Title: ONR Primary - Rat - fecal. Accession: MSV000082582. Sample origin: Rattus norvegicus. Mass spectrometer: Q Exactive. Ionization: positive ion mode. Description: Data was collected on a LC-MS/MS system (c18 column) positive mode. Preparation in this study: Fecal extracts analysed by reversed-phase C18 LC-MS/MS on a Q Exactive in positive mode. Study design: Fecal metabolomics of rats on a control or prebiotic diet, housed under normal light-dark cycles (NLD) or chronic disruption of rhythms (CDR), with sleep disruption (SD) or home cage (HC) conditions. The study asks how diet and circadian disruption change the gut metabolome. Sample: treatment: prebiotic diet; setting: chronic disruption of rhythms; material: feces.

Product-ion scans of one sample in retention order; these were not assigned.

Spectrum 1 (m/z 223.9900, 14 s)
84.081,10
84.960,24
137.069,10
146.016,14
152.016,10
161.020,16
162.994,9
167.022,10
170.026,10
173.021,12
182.026,23
184.059,30
190.989,36
192.047,10
193.064,13
200.973,14
212.037,42
213.054,13
218.984,100
219.986,16
221.043,31
222.042,9

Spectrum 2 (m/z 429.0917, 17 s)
98.975,5
143.002,4
158.997,8
161.012,9
170.997,3
173.012,14
177.007,4
185.012,5
191.023,6
203.023,25
215.023,4
221.034,7
239.044,8
263.044,13
281.055,15
323.066,3
383.087,100
384.091,8
401.097,10

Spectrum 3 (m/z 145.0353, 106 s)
72.081,13
84.960,64
97.008,7
102.970,12
121.966,16
122.019,100

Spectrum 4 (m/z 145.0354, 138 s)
62.930,6
72.081,11
84.960,58
85.963,3
97.008,9
102.970,11
121.966,26
122.019,100

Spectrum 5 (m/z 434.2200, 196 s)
229.194,9
253.196,44
270.011,7
271.205,59
299.200,100
300.204,7
301.218,11
317.211,33
364.851,7
368.437,7

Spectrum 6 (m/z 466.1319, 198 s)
113.846,10
130.989,10
174.942,9
254.070,17
343.135,21
361.143,100
379.153,12

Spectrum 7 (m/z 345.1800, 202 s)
61.018,4
120.106,4
121.028,4
178.084,7
190.083,24
202.084,7
327.168,100
345.177,74

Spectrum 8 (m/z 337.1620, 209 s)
95.085,6
107.086,8
169.044,6
197.097,12
210.881,6
337.162,100

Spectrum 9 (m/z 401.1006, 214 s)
66.921,2
121.102,2
125.936,11
337.140,13
365.211,3
401.101,100

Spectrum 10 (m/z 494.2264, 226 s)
70.996,5
74.032,6
109.049,8
146.032,7
151.076,7
202.084,100
275.745,8
328.838,9
353.860,7
355.225,13
370.398,8
494.223,53

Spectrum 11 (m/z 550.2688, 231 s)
52.972,4
84.960,29
89.006,4
102.971,11
409.207,22
421.226,10
427.217,28
439.236,31
445.228,38
463.236,65
464.237,7
481.248,28
509.242,32
527.252,100
528.262,11

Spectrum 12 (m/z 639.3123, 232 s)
212.066,77
224.067,97
337.150,5
345.155,100
346.160,11
389.146,53
470.240,12
514.229,37
515.236,4
639.311,5

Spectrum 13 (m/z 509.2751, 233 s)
144.081,33
168.102,15
180.102,100
181.106,8
217.098,12
293.186,6

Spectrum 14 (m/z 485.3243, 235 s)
377.211,6
381.324,6
485.322,100

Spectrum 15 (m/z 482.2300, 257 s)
106.065,3
107.086,3
148.076,10
166.086,4
180.102,12
285.160,15
313.154,100
314.159,10

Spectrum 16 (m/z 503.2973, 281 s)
91.914,7
95.086,5
106.874,5
107.086,7
154.836,6
161.082,6
163.149,7
184.186,5
194.791,6
199.215,6
375.278,7
478.821,7
503.301,100

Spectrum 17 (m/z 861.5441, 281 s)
431.278,13
453.259,100
454.263,12

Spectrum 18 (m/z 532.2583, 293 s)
59.990,4
142.939,9
409.854,5
434.295,6
445.229,12
463.237,100
464.242,11
481.248,86
482.254,6

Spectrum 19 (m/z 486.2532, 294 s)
80.948,64
139.983,4
169.117,4
182.183,4
217.778,4
221.991,4
245.155,4
335.384,4
398.036,4
445.228,20
463.237,100
464.241,16
469.300,5
481.247,87
482.252,9

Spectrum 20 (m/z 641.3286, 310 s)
212.066,35
224.066,100
225.069,5
315.168,18
337.150,63
338.152,5
349.150,10

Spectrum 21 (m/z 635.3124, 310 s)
224.060,17
242.071,4
331.133,16
343.138,5
349.144,100
350.149,7
367.154,24
385.146,11
456.216,13
510.228,13

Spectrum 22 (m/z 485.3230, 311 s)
91.912,4
162.113,44
255.800,3
485.327,100

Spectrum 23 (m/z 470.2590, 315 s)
171.138,87
180.102,4
253.076,5
429.231,28
447.241,100

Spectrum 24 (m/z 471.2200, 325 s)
80.948,72
91.912,3
413.266,11
429.233,11
430.237,3
435.249,100
436.255,14
447.244,17
448.245,13
465.254,17
466.256,8

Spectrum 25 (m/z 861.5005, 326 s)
58.982,4
80.948,34
89.016,4
142.135,4
310.741,5
408.747,5
435.249,100
436.254,7
471.228,31
472.230,6
609.446,5

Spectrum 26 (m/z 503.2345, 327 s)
52.005,4
67.085,4
124.120,5
270.748,6
435.248,100
436.252,10

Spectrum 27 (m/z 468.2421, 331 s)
80.948,39
184.073,15
427.217,49
428.225,4
433.234,32
445.226,100
446.231,14

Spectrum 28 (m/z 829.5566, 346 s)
60.014,3
164.016,4
172.120,3
248.062,3
386.170,4
435.251,17
436.254,25
437.264,100
438.268,7
576.221,4

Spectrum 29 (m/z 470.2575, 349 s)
80.948,57
165.969,9
243.948,7
285.193,8
429.231,49
435.249,8
447.242,100
448.246,11
465.257,8

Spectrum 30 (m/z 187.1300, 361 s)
83.086,14
88.022,100
126.857,7
158.885,6
187.126,34

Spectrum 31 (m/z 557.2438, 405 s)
65.996,5
89.060,6
90.977,57
91.911,7
154.004,5
158.965,7
190.057,7
334.238,7
421.269,100
459.104,6
489.256,32
490.260,7
557.244,10

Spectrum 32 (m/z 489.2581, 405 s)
60.088,11
80.948,12
90.977,57
143.151,9
216.924,11
421.269,100
422.272,11
474.366,10

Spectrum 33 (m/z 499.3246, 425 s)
61.904,2
64.978,3
90.977,25
91.911,3
132.824,3
158.964,14
226.952,11
306.725,3
310.991,3
402.185,3
442.723,3
446.869,2
447.247,3
499.320,100

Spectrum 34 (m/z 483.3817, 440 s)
64.978,9
89.095,4
90.977,6
109.984,5
173.028,5
193.119,7
313.250,18
323.796,5
331.260,8
483.387,100

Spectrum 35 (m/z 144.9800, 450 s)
62.930,17
103.956,12
121.966,100
144.982,6

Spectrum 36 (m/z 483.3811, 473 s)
57.089,4
64.978,13
93.054,4
122.896,3
313.249,5
331.262,17
383.293,18
483.387,100

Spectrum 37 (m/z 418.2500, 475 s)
64.978,9
70.921,5
127.059,5
403.225,100
418.248,72

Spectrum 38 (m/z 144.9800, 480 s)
62.930,18
103.956,12
121.966,100
144.982,5

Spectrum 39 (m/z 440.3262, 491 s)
90.977,9
91.913,2
158.034,20
158.964,2
294.022,2
305.282,12
310.207,2
440.327,100

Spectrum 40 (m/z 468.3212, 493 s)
56.068,4
71.094,6
187.038,6
210.814,6
308.891,7
319.261,26
346.844,7
468.320,100

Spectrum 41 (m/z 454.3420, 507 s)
91.911,3
161.958,2
172.050,16
213.090,2
305.282,11
454.342,100

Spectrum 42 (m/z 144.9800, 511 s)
62.930,20
103.956,12
121.966,100
144.982,5

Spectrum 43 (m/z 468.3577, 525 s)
66.927,1
184.889,2
186.065,12
189.004,1
195.971,1
199.921,1
211.757,1
275.800,1
305.281,10
456.264,1
468.358,100

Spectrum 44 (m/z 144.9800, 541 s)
62.930,19
103.956,12
121.966,100
144.982,6

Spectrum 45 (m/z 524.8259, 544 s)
184.889,100
185.889,6
252.876,76
320.863,32

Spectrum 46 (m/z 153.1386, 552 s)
70.958,3
88.004,15
89.002,32
97.009,4
98.007,15
101.011,3
112.018,4
117.960,5
123.918,3
140.975,3
153.139,100

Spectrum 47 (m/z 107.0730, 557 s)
82.961,7
91.055,7
92.049,9
107.073,100

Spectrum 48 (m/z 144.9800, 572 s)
62.930,19
103.956,12
121.966,100
144.982,6

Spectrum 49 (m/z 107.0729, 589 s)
63.927,6
107.073,100

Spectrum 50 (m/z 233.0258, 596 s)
59.949,5
87.977,49
93.883,5
104.008,100
105.004,11
147.014,12
150.950,5
174.128,9

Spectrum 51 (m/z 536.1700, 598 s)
73.047,10
91.057,18
149.045,19
167.056,42
195.971,8
223.065,4
225.043,7
239.095,8
263.959,5
281.051,13
283.031,4
299.061,100
300.062,11
344.977,11
359.029,8
415.036,8

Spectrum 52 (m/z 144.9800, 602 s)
62.930,19
103.956,13
121.966,100
144.982,6

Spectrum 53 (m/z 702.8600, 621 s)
66.932,4
81.050,4
88.012,4
90.977,38
158.964,53
190.879,5
210.880,5
216.191,5
226.952,100
293.915,5
362.930,6
444.060,5
454.033,5
606.709,6
637.355,5
648.649,5
675.803,7

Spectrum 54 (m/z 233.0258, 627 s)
58.922,5
68.961,6
87.977,61
104.008,100
147.015,23
174.128,7

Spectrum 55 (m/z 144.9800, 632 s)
62.930,20
103.956,13
121.966,100
144.982,6

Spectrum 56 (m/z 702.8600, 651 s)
90.977,61
158.965,72
226.952,100
345.950,8
362.928,9
413.860,5

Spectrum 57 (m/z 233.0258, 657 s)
87.977,40
104.008,100
129.954,6
147.015,22

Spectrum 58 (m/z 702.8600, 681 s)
58.911,4
90.977,66
92.930,4
158.964,82
176.960,5
226.952,100

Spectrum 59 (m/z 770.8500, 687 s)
55.963,6
90.977,50
158.964,65
226.952,100
362.927,9
387.792,7
428.876,8
455.976,7
531.254,7

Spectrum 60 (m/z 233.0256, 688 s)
74.086,5
87.977,49
104.008,100
105.004,6
147.014,20
167.813,4

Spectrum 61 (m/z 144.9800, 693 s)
62.930,17
103.956,12
121.966,100
144.982,6

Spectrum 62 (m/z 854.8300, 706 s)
64.978,31
90.977,15
158.964,9
174.953,100
200.952,47
226.952,6
242.942,17
310.927,32
378.916,22
446.902,6
758.731,3

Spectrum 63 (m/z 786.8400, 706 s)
64.978,44
90.977,16
106.966,4
158.964,12
174.953,100
200.953,51
226.953,10
242.941,22
310.928,40
378.916,25

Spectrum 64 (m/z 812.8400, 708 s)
64.978,50
90.977,11
158.964,10
200.952,100
226.952,7
336.927,26
404.915,5

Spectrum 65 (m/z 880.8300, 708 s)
64.978,50
90.977,6
158.964,5
200.952,100
226.953,5
336.926,31
637.856,4

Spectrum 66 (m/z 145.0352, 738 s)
62.929,9
84.960,25
97.008,7
102.971,3
103.956,7
104.009,4
121.966,54
122.019,100
